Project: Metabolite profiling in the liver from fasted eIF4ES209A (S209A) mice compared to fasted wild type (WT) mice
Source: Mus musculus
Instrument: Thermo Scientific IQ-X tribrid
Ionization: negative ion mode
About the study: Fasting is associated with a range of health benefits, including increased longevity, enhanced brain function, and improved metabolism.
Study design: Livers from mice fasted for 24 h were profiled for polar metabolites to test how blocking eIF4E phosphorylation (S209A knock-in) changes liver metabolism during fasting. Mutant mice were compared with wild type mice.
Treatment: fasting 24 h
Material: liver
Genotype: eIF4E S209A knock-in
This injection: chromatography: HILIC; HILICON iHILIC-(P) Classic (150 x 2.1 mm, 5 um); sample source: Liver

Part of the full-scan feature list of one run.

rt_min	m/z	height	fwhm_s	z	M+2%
12.38	188.939	8.5e3	36	-	-
12.41	156.943	1.2e4	39	-	-
12.41	154.087	9.8e3	283	-	-
12.44	100.985	6.7e4	93	-	-
12.46	112.999	1.2e4	224	-	-
12.46	162.960	1.1e4	92	-	-
12.49	103.040	9.3e4	24	-	-
12.49	144.066	1.3e4	283	-	-
12.52	102.020	1.9e4	290	-	-
12.54	174.918	7.6e3	19	-	-
12.54	224.916	7.5e3	35	-	-
12.62	281.361	7.5e3	8	-	-
12.67	134.895	5.3e4	64	-	-
12.70	196.895	7.8e4	11	-	-
12.70	197.895	1.0e4	11	-	-
12.70	260.868	1.0e4	8	-	-
12.70	380.832	8.9e3	17	-	-
12.70	274.872	8.8e3	11	-	-
12.70	276.839	8.6e3	16	-	-
12.70	271.858	8.1e3	9	-	-
12.70	271.865	7.6e3	14	-	-
12.72	158.925	1.1e5	9	-	-
12.72	96.960	1.1e5	13	-	-
12.72	143.915	9.4e4	120	-	-
12.72	478.790	7.8e4	8	-	-
12.72	500.772	3.6e4	9	-	-
12.72	276.847	2.7e4	16	-	-
12.72	194.927	2.7e4	8	-	-
12.72	316.869	2.0e4	6	-	-
12.72	249.876	1.9e4	11	-	-
12.72	136.892	1.8e4	64	-	-
12.72	298.858	1.7e4	6	-	-
12.72	358.850	1.7e4	16	-	-
12.72	196.885	1.6e4	8	-	-
12.72	298.829	1.6e4	17	-	-
12.72	522.754	1.5e4	9	-	-
12.72	216.854	1.5e4	14	-	-
12.72	268.856	1.5e4	13	-	-
12.72	138.932	1.4e4	16	-	-
12.72	257.865	1.3e4	11	-	-
12.72	280.860	1.3e4	14	-	-
12.72	576.767	1.2e4	6	-	-
12.75	282.855	3.9e4	17	-	-
12.75	146.921	1.2e4	13	-	-
12.75	144.916	1.2e4	90	-	-
12.75	278.872	1.1e4	14	-	-
12.75	279.847	9.9e3	13	-	-
12.75	544.736	7.7e3	13	-	-
12.78	187.905	9.5e3	87	-	-
12.80	191.020	6.7e4	16	1	-
12.80	300.853	1.0e4	19	-	-
12.80	322.848	8.7e3	20	-	-
12.86	88.004	1.4e4	288	-	-
12.88	100.985	6.4e4	5	-	-
12.88	111.020	6.0e4	19	-	-
12.91	194.906	8.7e4	68	-	-
12.91	219.175	3.1e4	283	-	-
12.91	115.004	1.8e4	50	-	-
12.91	195.906	1.4e4	66	-	-
12.96	118.927	1.1e4	71	-	-
12.99	103.040	9.3e4	20	-	-
12.99	99.926	2.3e4	167	-	-
12.99	99.009	1.3e4	11	-	-
13.01	91.030	4.6e4	35	1	-
13.04	130.087	3.8e4	71	-	-
13.04	87.045	2.1e4	285	-	-
13.04	309.095	9.7e3	199	-	-
13.06	129.056	2.1e4	285	-	-
13.09	318.858	1.1e5	11	-	-
13.09	158.925	5.2e4	11	-	-
13.09	340.840	2.5e4	9	-	-
13.09	74.994	2.1e4	200	-	-
13.09	178.915	8.4e3	14	-	-
13.09	140.965	8.1e3	44	-	-
13.12	362.822	9.0e3	9	-	-
13.14	280.869	7.5e3	13	-	-
13.17	255.233	1.3e5	283	-	-
13.17	156.943	1.3e4	46	-	-
13.17	266.089	8.8e3	197	-	-
13.20	166.054	1.2e5	25	-	-
13.20	74.025	9.7e4	61	-	-
13.20	100.986	7.8e4	22	-	-
13.20	74.991	4.4e4	287	-	-
13.20	91.040	3.1e4	283	-	-
13.20	163.061	1.7e4	224	-	-
13.20	94.001	1.1e4	216	-	-
13.20	303.233	7.6e3	219	-	-
13.22	111.020	6.0e4	16	-	-
13.22	180.958	8.5e3	39	-	-
13.22	224.916	8.2e3	38	-	-
13.22	94.998	7.9e3	219	-	-
13.25	94.993	4.8e4	91	-	-
13.27	91.030	4.7e4	8	-	-
13.33	93.019	1.7e4	101	-	-
13.33	308.187	1.3e4	50	1	-
13.38	641.090	1.5e4	199	-	-
13.38	99.009	1.3e4	35	-	-
13.40	158.944	9.7e3	42	-	-
13.46	124.007	4.2e4	8	-	-
13.46	146.966	1.8e4	14	-	-
13.46	294.903	1.5e4	9	-	-
13.46	280.377	1.4e4	13	-	-
13.46	268.924	1.3e4	11	-	-
13.48	228.932	5.3e4	11	-	-
13.48	350.870	2.5e4	13	-	-
13.48	334.896	2.3e4	9	-	-
13.48	416.841	1.8e4	9	-	-
13.48	400.868	1.4e4	8	-	-
13.48	456.834	1.1e4	8	-	-
13.48	250.861	8.3e3	6	-	-
13.48	440.860	8.0e3	6	-	-
13.51	162.907	4.2e4	9	-	-
13.51	206.897	1.8e4	9	-	-
13.51	164.905	1.5e4	9	-	-
13.51	208.895	7.7e3	9	-	-
13.51	154.062	7.6e3	33	-	-
13.54	195.051	2.5e4	49	-	-
13.54	432.815	1.7e4	11	-	-
13.54	240.160	1.2e4	24	-	-
13.54	212.093	7.5e3	25	-	-
13.56	118.963	9.6e3	6	-	-
13.56	122.072	7.9e3	30	-	-
13.59	172.926	9.5e3	13	-	-
13.62	298.862	9.0e3	18	-	-
13.64	74.968	4.5e4	15	-	-
13.64	260.906	3.6e4	20	-	-
13.64	139.976	2.3e4	21	-	-
13.64	86.985	1.8e4	21	-	-
13.64	100.965	1.7e4	20	-	-
13.64	72.971	1.7e4	18	-	-
13.64	97.984	1.7e4	20	-	-
13.64	220.897	1.2e4	13	-	-
13.64	474.730	1.0e4	13	-	-
13.64	134.926	9.4e3	25	-	-
13.64	198.914	8.6e3	13	-	-
13.64	90.936	7.7e3	21	-	-
13.67	336.818	9.3e4	15	-	-
13.67	114.980	7.6e4	20	-	-
13.67	496.712	6.2e4	15	-	-
13.67	130.975	5.1e4	21	-	-
13.67	97.965	4.7e4	18	-	-
13.67	141.955	3.1e4	18	-	-
13.67	376.772	2.7e4	13	-	-
13.67	179.911	2.6e4	15	-	-
13.67	338.816	2.5e4	13	-	-
13.67	430.740	2.4e4	13	-	-
13.67	357.815	2.2e4	15	-	-
13.67	512.686	1.7e4	11	-	-
13.67	138.946	1.6e4	15	-	-
13.67	334.838	1.4e4	13	-	-
13.67	240.857	1.4e4	15	-	-
13.67	436.774	1.4e4	13	-	-
13.67	420.800	1.3e4	16	-	-
13.67	658.642	1.2e4	13	-	-
13.67	432.738	1.0e4	13	-	-
13.67	702.632	9.2e3	13	-	-
13.67	514.684	8.7e3	11	-	-
13.67	235.877	8.5e3	13	-	-
13.70	480.738	9.6e4	13	-	-
13.70	320.844	9.2e4	16	1	21
13.70	414.766	8.9e4	13	-	-
13.70	180.952	8.7e4	16	1	7
13.70	374.773	7.5e4	15	-	-
13.70	196.926	5.7e4	16	-	-
13.70	301.849	5.4e4	15	-	-
13.70	163.937	5.2e4	16	-	-
13.70	294.826	4.6e4	15	-	-
13.70	520.730	4.3e4	13	-	-
13.70	318.864	3.7e4	13	-	-
13.70	194.908	3.6e4	15	-	-
13.70	536.704	3.4e4	13	-	-
13.70	219.903	3.4e4	15	-	-
13.70	416.764	3.3e4	15	-	-
13.70	158.970	3.1e4	20	-	-
13.70	618.650	2.8e4	15	-	-
13.70	341.841	2.8e4	13	-	-
13.70	498.710	2.6e4	13	-	-
13.70	423.787	2.1e4	11	-	-
13.70	317.823	2.0e4	13	-	-
13.70	285.854	2.0e4	15	-	-
13.70	580.694	1.9e4	15	-	-
13.70	620.648	1.6e4	11	-	-
13.70	538.702	1.5e4	13	-	-
13.70	456.777	1.5e4	13	-	-
13.70	269.880	1.4e4	16	-	-
13.70	439.761	1.4e4	13	-	-
13.70	458.756	1.4e4	15	-	-
13.70	552.678	1.3e4	13	-	-
13.70	596.668	1.3e4	13	-	-
13.70	147.963	1.3e4	15	-	-
13.70	303.847	1.3e4	11	-	-
13.70	463.780	1.2e4	11	-	-
13.70	479.754	1.2e4	11	-	-
13.70	634.624	1.2e4	13	-	-
13.70	252.893	1.1e4	15	-	-
13.70	301.828	1.0e4	11	-	-
13.70	442.782	1.0e4	16	-	-
13.70	424.829	9.8e3	13	-	-
13.70	407.792	8.3e3	13	-	-
13.70	726.613	7.8e3	13	-	-
